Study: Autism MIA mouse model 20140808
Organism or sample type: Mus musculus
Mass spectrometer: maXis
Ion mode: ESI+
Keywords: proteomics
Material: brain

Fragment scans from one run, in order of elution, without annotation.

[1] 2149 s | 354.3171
mz	354.316	184.069	331.303	265.273	97.049	184.098	333.295	186.081	94.984	264.269
Height	10000	8403	6597	5762	4028	3818	3750	3264	3193	3057

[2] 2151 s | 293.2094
mz	293.207	291.179	189.090	158.963	154.947	160.992	179.935	184.079	149.013	276.121
Height	10000	7656	4866	4685	4595	3784	3694	3333	3242	3242

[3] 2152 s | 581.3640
mz	581.368	184.071	174.191	202.121	244.888	171.126	438.338	232.093	502.297	264.163
Height	10000	7021	3596	3484	3203	2922	2754	2698	2585	2529

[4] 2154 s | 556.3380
mz	534.722	554.743	240.925	147.104	293.203	184.071	486.935	121.109	504.872	123.113
Height	10000	10000	9606	9218	9021	8627	8627	8430	8042	7451

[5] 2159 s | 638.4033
mz	184.070	359.742	263.811	375.891	471.292	243.171	315.215	332.215	368.950	504.353
Height	10000	8433	8144	8144	8000	7856	7715	7430	7430	7430

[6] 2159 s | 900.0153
mz	900.022	781.539	243.202	545.354	561.290	721.480	702.933	117.090	368.159	445.281
Height	10000	5864	5000	4482	4312	4312	4224	4053	3965	3879

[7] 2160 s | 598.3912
mz	184.075	565.324	596.313	507.022	512.756	146.981	490.481	371.770	264.276	155.135
Height	10000	3794	3794	3655	3447	3379	3379	3311	3242	3171

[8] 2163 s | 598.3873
mz	184.074	177.107	596.293	263.159	291.011	371.260	413.295	595.429	249.167	346.304
Height	10000	5396	5239	5078	4207	4207	3967	3889	3730	3730

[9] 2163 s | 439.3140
mz	439.320	437.232	371.156	437.128	161.091	324.870	437.269	321.203	420.277	329.145
Height	10000	7573	3357	3215	3142	3142	3142	3071	3071	3000

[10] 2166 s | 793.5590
mz	184.070	146.978	790.534	597.482	791.529	341.301	768.551	266.167	165.109	173.100
Height	10000	6138	4456	4060	3665	3318	3318	3218	2920	2773

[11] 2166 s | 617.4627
mz	345.874	438.758	573.004	118.101	195.170	280.183	146.981	159.113	507.353	527.859
Height	10000	9668	9505	9341	8852	8689	8526	8526	8526	8193

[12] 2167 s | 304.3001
mz	304.298	263.114	183.125	73.924	212.236	86.957	263.898	262.212	82.037	96.855
Height	10000	4866	4233	4143	4143	3784	3333	3242	3154	2974

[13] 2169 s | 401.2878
mz	401.285	383.335	151.012	109.102	161.063	370.238	238.078	386.767	283.287	367.774
Height	10000	3928	3096	2917	2917	2739	2678	2678	2500	2500

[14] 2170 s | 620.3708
mz	617.451	620.375	184.071	184.075	433.299	483.272	185.074	234.803	176.994	146.984
Height	10000	6353	5850	5347	4592	3899	3584	3584	3523	3396

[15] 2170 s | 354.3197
mz	184.075	264.268	295.276	354.316	331.297	111.049	153.163	197.176	318.762	107.086
Height	10000	8081	7417	7417	7085	4917	4333	4250	4250	3999

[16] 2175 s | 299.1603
mz	299.164	278.910	297.151	284.128	297.234	207.791	91.050
Height	10000	4666	3501	3416	2250	1833	917

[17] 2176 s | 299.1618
mz	299.162	270.162	238.259	160.070	252.877	234.943	97.887	222.224
Height	10000	4404	4128	3486	3303	3210	3027	2935

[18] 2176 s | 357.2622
mz	357.257	150.036	299.101	227.979	291.125	264.276	254.242	297.271	184.068	127.076
Height	10000	3457	3333	3147	3025	2900	2654	2593	2469	2346

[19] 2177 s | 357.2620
mz	357.258	299.165	331.290	314.292	354.316	198.854	240.921	355.327	208.215	223.130
Height	10000	3838	3621	3027	2920	2542	2487	2271	2217	2217

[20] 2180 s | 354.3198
mz	184.072	264.270	331.306	296.275	170.147	240.914	123.020	122.100	141.184	222.901
Height	10000	6685	4285	3657	3486	2971	2856	2629	2629	2629

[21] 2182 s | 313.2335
mz	313.231	214.145	311.263	130.997	132.092	187.103	65.882	230.814	294.918	311.231
Height	10000	4214	3884	3718	3718	2810	2396	2396	2396	2067

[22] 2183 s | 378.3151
mz	378.314	137.046	157.096	328.135	227.203	160.121	226.161	169.100	172.114	364.289
Height	10000	2413	2413	2413	2365	2316	2266	2217	2168	2168

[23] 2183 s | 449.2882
mz	356.250	160.003	243.943	216.102	394.099	344.371	277.001	242.929	158.961	378.196
Height	10000	8146	7962	7406	7222	6665	6481	6297	5925	5925

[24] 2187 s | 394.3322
mz	377.286	385.325	311.189	104.105	195.949	302.291	289.280	391.250	141.039	256.056
Height	10000	9170	8961	8543	8334	8334	8125	8125	7916	7708

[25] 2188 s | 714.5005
mz	184.071	575.501	575.542	133.090	574.499	576.512	306.190	331.870	714.498	462.701
Height	10000	5771	5640	5576	5127	5063	4231	4167	4038	3975

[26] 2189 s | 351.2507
mz	351.246	265.271	184.071	279.738	314.290	331.303	292.716	236.929	264.270	115.070
Height	10000	5850	4519	4075	4075	4075	3926	3704	3408	3333

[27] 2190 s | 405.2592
mz	405.263	171.055	283.117	400.372	394.754	195.068	389.278	184.076	198.207	337.195
Height	10000	5519	4789	4789	4685	4478	4374	4270	4270	4063

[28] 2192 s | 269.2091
mz	269.209	210.108	135.008	221.952	267.112	221.026	247.903	83.101
Height	10000	2321	1879	1824	1658	1381	939	331

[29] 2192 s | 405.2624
mz	405.261	184.065	265.114	295.150	336.275	135.010	124.995	253.219	262.240	377.659
Height	10000	4426	2732	2678	2458	2405	2295	2186	2131	2131

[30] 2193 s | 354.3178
mz	264.268	313.294	331.300	184.077	352.253	113.076	220.937	295.298	265.260	352.287
Height	10000	9536	7383	6538	5923	4231	4231	4231	3923	3616
